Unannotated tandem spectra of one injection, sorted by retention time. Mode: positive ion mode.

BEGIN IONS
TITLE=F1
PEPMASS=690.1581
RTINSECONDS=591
75.043 5
91.058 4
149.045 12
167.056 8
221.082 4
222.086 4
225.042 15
226.043 6
227.039 11
239.094 12
240.095 8
241.093 7
283.048 4
285.010 5
286.009 5
287.005 6
297.100 4
299.060 7
300.061 6
301.059 6
355.075 6
356.071 6
357.069 9
358.067 11
359.031 8
360.027 7
361.025 18
362.023 7
429.089 9
430.086 17
431.086 25
432.088 18
433.087 11
687.200 14
688.200 6
690.158 100
END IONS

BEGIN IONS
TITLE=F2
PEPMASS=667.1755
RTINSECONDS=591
91.057 14
147.064 15
149.044 42
167.054 45
207.033 23
221.085 19
223.064 7
225.043 52
226.046 8
227.043 10
239.094 32
267.000 12
268.979 11
281.051 11
283.023 7
285.009 32
286.007 10
295.104 8
299.063 27
300.058 11
324.986 13
341.017 20
342.020 8
342.998 9
344.974 8
355.069 57
356.070 16
359.028 87
360.030 23
361.025 15
400.983 10
419.001 8
429.088 100
430.087 54
431.085 16
489.057 6
END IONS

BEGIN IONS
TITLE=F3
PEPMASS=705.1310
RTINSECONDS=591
109.103 2
126.097 1
167.072 1
168.054 1
171.011 1
190.982 1
227.022 1
230.099 1
239.100 1
268.985 1
276.899 1
281.130 1
284.036 1
285.024 1
299.062 1
331.916 1
351.337 1
357.070 1
359.029 2
388.938 1
402.975 1
409.958 1
413.077 1
414.973 1
427.909 2
429.100 1
430.107 1
479.975 1
488.943 1
603.687 1
660.489 1
701.198 1
702.213 1
702.591 1
703.236 1
705.131 100
END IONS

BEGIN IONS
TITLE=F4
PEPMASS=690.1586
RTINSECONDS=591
149.044 9
150.044 4
151.042 3
167.053 5
169.055 4
207.031 4
221.085 3
225.043 12
227.042 9
239.094 13
240.095 7
241.091 7
266.998 4
285.010 6
286.012 4
287.008 6
300.062 3
301.058 6
326.986 3
355.071 6
356.069 7
357.067 12
358.067 9
359.027 9
359.066 4
360.028 9
361.025 10
362.024 8
429.087 8
430.090 17
431.089 31
432.085 22
433.086 9
687.199 15
688.198 10
690.159 100
END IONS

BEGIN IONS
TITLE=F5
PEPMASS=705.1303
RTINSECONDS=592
109.099 3
167.077 1
188.123 1
201.015 1
218.047 1
225.042 1
227.044 1
231.947 1
239.090 1
251.096 1
268.087 1
275.155 1
281.054 1
299.062 2
355.077 1
357.066 1
375.154 1
376.875 1
415.031 1
417.033 1
417.108 1
429.096 2
489.043 1
499.126 1
507.063 1
519.037 1
526.843 1
527.861 1
528.991 1
583.797 1
636.161 1
657.405 1
663.961 1
701.166 1
703.206 2
705.130 100
END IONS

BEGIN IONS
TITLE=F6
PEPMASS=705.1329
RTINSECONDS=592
80.948 1
87.980 2
109.099 2
127.111 2
149.041 2
174.000 1
191.997 1
195.960 2
209.024 2
227.021 2
235.938 2
285.070 2
295.894 3
299.043 1
301.064 3
318.925 1
341.019 2
344.780 2
349.099 1
355.071 1
359.013 2
368.948 1
420.982 1
421.846 1
429.082 1
431.028 1
505.972 2
530.983 1
582.164 2
669.983 1
689.430 1
695.988 1
702.210 2
703.227 7
703.270 2
705.133 100
END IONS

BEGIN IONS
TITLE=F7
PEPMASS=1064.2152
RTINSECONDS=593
101.069 1
180.116 2
225.047 2
299.063 2
301.071 1
317.799 1
344.977 1
355.078 4
356.066 1
357.074 2
371.097 1
372.102 2
373.109 1
400.981 2
418.989 1
431.085 1
445.165 1
446.130 1
476.997 1
490.053 1
541.940 1
837.382 1
1003.274 2
1006.237 2
1033.906 2
1049.165 1
1060.265 2
1060.326 5
1061.237 2
1061.302 7
1061.479 2
1061.880 1
1062.023 1
1062.174 1
1062.291 5
1064.209 100
END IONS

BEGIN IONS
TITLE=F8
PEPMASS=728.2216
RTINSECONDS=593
207.032 29
209.014 13
221.087 11
223.062 61
224.064 17
225.043 83
226.046 18
239.097 27
248.990 15
265.019 12
267.001 25
281.053 15
283.029 33
283.059 10
285.008 32
286.014 15
297.080 19
298.081 17
299.061 82
300.062 14
341.022 11
355.070 100
356.070 38
357.067 10
359.024 31
360.031 16
361.026 11
371.103 78
372.101 26
373.095 14
374.083 14
429.090 96
430.086 32
431.086 22
447.106 12
728.222 14
END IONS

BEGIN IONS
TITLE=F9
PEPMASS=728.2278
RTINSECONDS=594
207.033 13
209.010 8
223.064 75
224.066 10
225.042 52
226.043 10
239.097 7
248.988 6
265.020 8
266.997 9
268.002 11
281.052 23
283.029 8
285.010 18
286.008 6
297.082 54
298.084 10
299.061 73
300.061 18
355.070 82
356.073 31
357.067 14
358.069 8
359.029 18
360.030 5
371.102 100
372.102 26
373.097 24
429.088 53
430.086 21
431.093 18
432.086 6
445.122 8
447.103 5
685.440 5
728.232 16
END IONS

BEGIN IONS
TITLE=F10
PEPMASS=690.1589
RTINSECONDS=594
91.057 11
147.066 18
149.045 21
151.040 12
167.055 12
225.042 32
226.045 11
227.042 19
239.093 27
240.095 22
241.091 29
267.005 11
268.995 14
281.052 9
285.007 13
287.001 10
324.981 10
344.000 10
355.067 17
356.072 18
357.063 21
358.065 20
359.027 16
359.063 13
360.027 12
361.030 30
362.025 11
404.953 10
420.002 9
430.089 18
431.089 67
432.085 42
492.056 10
687.201 23
688.198 24
690.159 100
END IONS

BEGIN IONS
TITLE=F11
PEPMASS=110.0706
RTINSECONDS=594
82.068 11
88.003 30
97.010 12
98.007 10
106.017 17
110.069 100
END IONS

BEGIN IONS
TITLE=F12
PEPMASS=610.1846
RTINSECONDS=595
147.060 6
149.046 15
165.075 3
167.055 13
207.032 8
221.085 12
225.043 4
239.095 32
240.097 6
241.098 4
248.988 5
266.998 10
268.980 7
281.051 13
283.031 9
285.011 21
299.060 33
300.055 4
301.059 4
326.970 4
344.978 8
355.070 100
356.069 35
357.067 14
358.064 3
359.028 3
373.079 6
402.966 5
415.033 11
416.037 4
418.993 6
433.050 4
489.068 6
490.051 4
577.128 6
610.184 13
END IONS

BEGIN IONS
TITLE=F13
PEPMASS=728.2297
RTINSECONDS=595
149.045 11
191.003 9
207.030 34
208.031 10
209.011 16
223.023 7
223.063 62
224.063 14
225.044 100
226.042 6
227.025 8
239.100 8
265.015 9
267.001 11
281.049 17
282.049 8
283.032 19
285.008 24
286.011 13
297.083 29
298.083 8
299.063 60
300.059 18
301.058 11
341.017 9
355.071 54
356.072 16
357.065 8
359.025 30
371.102 48
372.105 12
373.092 16
418.989 6
429.093 35
445.116 7
685.443 6
END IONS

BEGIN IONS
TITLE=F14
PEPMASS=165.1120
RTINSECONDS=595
83.059 13
84.044 12
107.009 5
119.012 5
122.078 7
122.099 6
123.093 7
124.086 70
125.087 17
125.106 8
147.090 7
148.087 42
149.036 4
149.085 14
150.112 5
151.019 5
160.948 7
165.111 100
END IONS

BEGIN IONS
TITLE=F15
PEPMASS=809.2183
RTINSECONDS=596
101.071 6
111.068 2
133.033 1
149.042 4
181.071 3
206.059 1
207.067 5
208.076 2
209.076 1
221.084 2
223.066 8
224.063 5
225.046 5
227.031 2
237.080 100
238.080 32
239.078 23
240.087 3
241.062 2
241.090 2
255.095 2
266.998 1
286.009 2
299.055 3
311.093 3
312.101 2
393.182 1
418.998 2
468.871 2
639.017 1
805.214 3
805.251 2
805.330 2
806.247 3
807.225 3
809.219 52
END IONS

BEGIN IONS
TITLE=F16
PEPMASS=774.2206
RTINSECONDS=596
91.058 3
101.069 7
149.042 5
163.061 2
167.054 4
168.055 2
207.068 6
223.068 5
224.056 2
237.079 100
238.081 16
239.078 12
241.035 2
281.054 4
282.050 3
283.044 2
285.017 5
297.047 2
299.059 7
300.064 4
311.098 7
326.969 5
344.981 3
345.006 2
355.069 6
359.029 2
402.968 2
429.098 4
503.108 8
505.116 3
741.151 2
759.192 2
770.670 2
771.312 7
772.312 5
774.225 2
END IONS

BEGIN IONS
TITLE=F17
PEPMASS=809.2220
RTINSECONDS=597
89.038 1
101.071 2
149.043 2
163.060 2
167.052 2
181.070 1
205.057 2
207.032 1
207.067 4
208.069 2
209.063 2
223.067 11
224.066 3
225.063 6
226.059 1
237.080 100
238.082 44
239.078 20
240.078 2
281.039 2
299.070 2
300.067 1
311.093 4
312.097 3
313.098 1
314.098 1
368.959 1
371.094 1
386.114 1
534.160 1
805.255 2
806.279 1
807.229 1
809.221 52
END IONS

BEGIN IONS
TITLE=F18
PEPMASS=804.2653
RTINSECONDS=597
163.059 2
181.073 2
207.072 4
223.062 7
224.064 2
225.046 2
237.080 100
238.081 20
239.077 11
240.075 2
241.035 1
299.062 3
301.065 1
311.100 7
312.099 1
355.068 1
357.069 1
359.027 1
385.116 2
533.150 1
755.203 1
801.322 1
804.256 1
END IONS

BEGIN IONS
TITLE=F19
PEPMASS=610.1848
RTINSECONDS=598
91.056 4
147.064 5
149.045 17
167.056 13
207.032 3
221.082 8
225.044 5
239.095 35
240.091 8
241.096 4
267.000 17
268.977 7
281.052 20
283.031 3
285.009 20
287.000 4
299.061 33
300.065 10
301.061 4
344.973 9
355.069 100
356.070 41
357.068 22
358.072 8
371.099 8
373.083 9
384.957 6
400.986 3
415.036 8
416.032 4
417.027 3
418.992 6
489.054 10
490.054 4
577.130 5
610.181 20
END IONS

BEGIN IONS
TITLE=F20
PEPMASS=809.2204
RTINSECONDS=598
101.080 1
139.085 1
143.127 1
149.050 1
181.066 3
182.079 1
193.019 2
195.970 2
207.067 2
208.068 2
209.064 2
223.063 7
224.065 4
225.063 1
228.028 2
237.079 100
238.080 39
239.078 26
240.080 6
241.080 2
256.107 1
259.043 1
311.097 6
312.102 2
313.093 4
373.097 2
445.148 1
550.868 1
757.198 2
760.274 1
805.275 1
806.205 1
806.262 1
807.249 2
809.220 74
END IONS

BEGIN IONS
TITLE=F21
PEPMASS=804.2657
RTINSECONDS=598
181.070 2
207.067 4
208.068 2
223.063 7
224.064 1
225.045 2
225.077 2
235.966 1
237.079 100
238.081 17
239.076 7
299.061 2
311.100 4
317.882 1
371.102 1
385.117 1
756.210 1
802.304 1
804.262 1
END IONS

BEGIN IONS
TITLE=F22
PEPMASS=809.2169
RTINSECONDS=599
109.103 2
147.067 2
151.033 2
181.061 2
207.068 5
209.062 2
223.063 7
224.067 4
225.042 2
225.081 4
226.045 1
226.946 3
237.002 2
237.079 90
237.983 1
238.078 31
239.079 15
240.074 3
249.001 2
255.098 3
269.972 2
281.048 3
311.097 3
312.094 2
313.097 5
331.948 2
368.955 2
372.105 2
419.015 2
658.365 2
759.233 2
779.785 2
805.248 2
806.254 5
807.258 2
809.219 100
END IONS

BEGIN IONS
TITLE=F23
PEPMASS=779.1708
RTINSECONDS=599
101.074 3
113.069 3
149.042 7
189.000 4
207.037 6
207.072 5
221.086 5
223.062 10
224.058 3
225.086 5
230.038 3
235.962 12
237.046 6
237.079 100
238.079 38
239.076 16
240.081 4
240.105 3
266.024 3
268.991 5
285.023 6
299.067 6
301.057 6
311.077 4
312.099 3
341.018 4
347.969 3
355.074 8
359.030 4
408.948 3
431.099 4
450.840 3
684.795 3
743.180 3
776.241 4
779.173 64
END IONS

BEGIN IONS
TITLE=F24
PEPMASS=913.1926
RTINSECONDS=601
150.050 13
207.033 20
223.061 19
225.041 52
225.070 14
226.045 25
226.947 20
266.999 14
267.999 13
268.974 21
282.048 18
283.036 29
285.010 64
286.009 30
287.005 15
299.061 66
300.064 23
301.063 23
355.072 38
356.068 27
357.065 60
359.028 25
360.026 16
371.104 50
372.095 38
373.092 17
429.069 12
430.095 25
431.093 22
445.129 13
446.123 25
447.122 19
505.106 13
910.237 13
911.219 19
913.202 100
END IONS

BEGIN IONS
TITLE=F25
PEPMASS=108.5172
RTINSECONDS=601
77.001 3
77.998 13
82.998 5
86.007 12
86.887 1
86.919 1
87.004 100
88.004 9
88.954 2
89.001 2
90.947 1
93.000 2
95.009 7
95.949 3
96.008 45
97.007 4
99.947 2
100.011 2
105.013 4
END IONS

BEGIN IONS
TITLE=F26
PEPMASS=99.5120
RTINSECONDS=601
74.937 3
75.997 2
77.998 2
78.999 16
83.997 4
87.004 30
88.004 45
89.004 9
91.991 3
93.955 3
94.941 2
96.008 29
97.009 100
97.054 2
97.881 3
98.008 20
END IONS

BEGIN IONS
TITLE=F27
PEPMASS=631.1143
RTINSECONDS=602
84.043 5
153.059 5
182.879 5
207.860 5
213.988 5
215.145 4
217.868 5
224.864 4
227.890 4
228.892 4
235.798 4
250.867 5
277.923 4
278.844 4
293.912 6
304.834 6
338.804 5
348.786 6
349.851 5
365.797 5
401.676 4
412.724 6
426.935 6
427.459 4
436.803 4
471.191 5
501.034 5
512.015 4
515.989 4
522.745 4
527.822 4
534.731 5
564.219 4
578.195 4
626.197 5
631.112 100
END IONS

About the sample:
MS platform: maXis
Study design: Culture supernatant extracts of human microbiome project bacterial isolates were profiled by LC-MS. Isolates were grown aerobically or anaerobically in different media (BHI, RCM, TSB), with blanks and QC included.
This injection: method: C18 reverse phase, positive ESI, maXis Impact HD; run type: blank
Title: HMP cultures full set
Tags: bacteria, cultures, gut
Repository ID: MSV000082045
